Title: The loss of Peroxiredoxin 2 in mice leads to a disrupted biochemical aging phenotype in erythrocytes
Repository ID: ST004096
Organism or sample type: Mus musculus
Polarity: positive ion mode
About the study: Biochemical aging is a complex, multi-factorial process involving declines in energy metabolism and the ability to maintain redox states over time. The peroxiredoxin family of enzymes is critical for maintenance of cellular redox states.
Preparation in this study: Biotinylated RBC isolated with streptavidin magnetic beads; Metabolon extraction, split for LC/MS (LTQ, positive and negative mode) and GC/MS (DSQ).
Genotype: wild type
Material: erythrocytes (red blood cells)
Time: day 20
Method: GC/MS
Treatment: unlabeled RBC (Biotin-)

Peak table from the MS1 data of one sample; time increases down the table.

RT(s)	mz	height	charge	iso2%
849	343.1	9.8e4	-	-
849	190.5	6.3e4	-	-
849	204.1	7.0e4	-	-
849	206.2	2.6e5	-	-
850	205.1	1.4e5	-	-
850	146.4	1.2e5	-	-
850	72.2	9.2e4	-	-
850	429.5	8.9e4	-	-
850	197.2	8.4e4	-	-
850	249.2	7.9e4	-	-
850	145.1	7.4e4	-	-
851	119.0	8.0e4	-	-
851	71.6	6.1e4	-	-
852	191.0	2.4e5	-	-
852	429.4	1.2e5	-	-
852	340.6	9.5e4	-	-
852	415.1	6.9e4	-	-
852	265.3	7.3e4	-	-
852	149.1	8.9e4	-	-
853	206.3	2.4e5	-	-
853	205.6	1.2e5	-	-
853	119.1	8.3e4	-	-
853	283.2	1.6e5	1	-
854	97.0	9.3e4	-	-
854	249.0	8.1e4	-	-
854	326.0	7.4e4	-	-
854	429.1	1.5e5	-	-
854	55.1	1.2e5	-	-
854	96.4	1.3e5	-	-
854	342.0	1.1e5	-	-
854	204.3	6.4e4	-	-
855	401.2	6.7e4	-	-
855	251.1	7.0e4	-	-
855	355.5	6.8e4	-	-
855	268.1	6.1e4	-	-
856	343.1	1.3e5	-	-
856	279.5	6.1e4	-	-
856	326.2	8.1e4	-	-
856	93.0	6.3e4	-	-
856	430.3	7.7e4	-	-
856	211.0	6.8e4	-	-
857	77.1	7.8e4	-	-
857	192.1	8.6e4	-	-
857	72.2	1.4e5	-	-
857	328.0	7.0e4	-	-
857	401.1	6.3e4	-	-
857	129.1	6.3e4	-	-
857	249.2	6.1e4	-	-
857	68.9	8.3e4	-	-
857	326.7	7.6e4	-	-
857	340.1	7.0e4	-	-
858	280.1	9.6e4	-	-
858	205.3	1.2e5	-	-
858	284.1	7.0e4	-	-
859	325.0	1.4e5	-	-
859	253.2	6.7e4	-	-
859	250.5	6.6e4	-	-
859	205.1	1.5e5	-	-
860	95.2	8.1e4	-	-
860	251.1	6.2e4	-	-
860	163.0	6.4e4	-	-
860	149.1	9.3e4	-	-
861	192.2	8.7e4	-	-
861	355.2	1.4e5	-	-
861	429.1	1.6e5	1	-
861	130.8	6.9e4	-	-
861	145.3	7.6e4	-	-
861	340.5	7.6e4	-	-
861	76.9	7.5e4	-	-
862	280.6	2.5e5	-	-
862	265.1	1.2e5	-	-
862	204.6	9.4e4	-	-
862	328.1	6.5e4	-	-
862	339.9	6.2e4	-	-
862	356.1	6.4e4	-	-
863	210.2	6.2e4	-	-
863	59.1	8.1e4	-	-
863	134.5	7.4e4	-	-
863	129.1	7.6e4	-	-
864	134.0	6.1e4	-	-
864	415.1	9.9e4	-	-
864	115.0	6.9e4	-	-
865	72.2	1.2e5	-	-
866	280.2	1.1e5	-	-
866	177.1	7.8e4	-	-
866	354.9	7.7e4	-	-
866	249.1	8.3e4	-	-
866	279.6	8.0e4	-	-
866	251.1	8.0e4	-	-
866	340.1	6.8e4	-	-
866	132.2	6.3e4	-	-
866	194.1	6.5e4	-	-
867	401.2	7.7e4	1	-
867	253.2	6.7e4	-	-
867	129.0	7.8e4	-	-
867	219.1	7.5e4	-	-
867	146.3	7.9e4	-	-
867	266.0	1.0e5	-	-
867	71.1	9.1e4	-	-
868	355.1	1.4e5	-	-
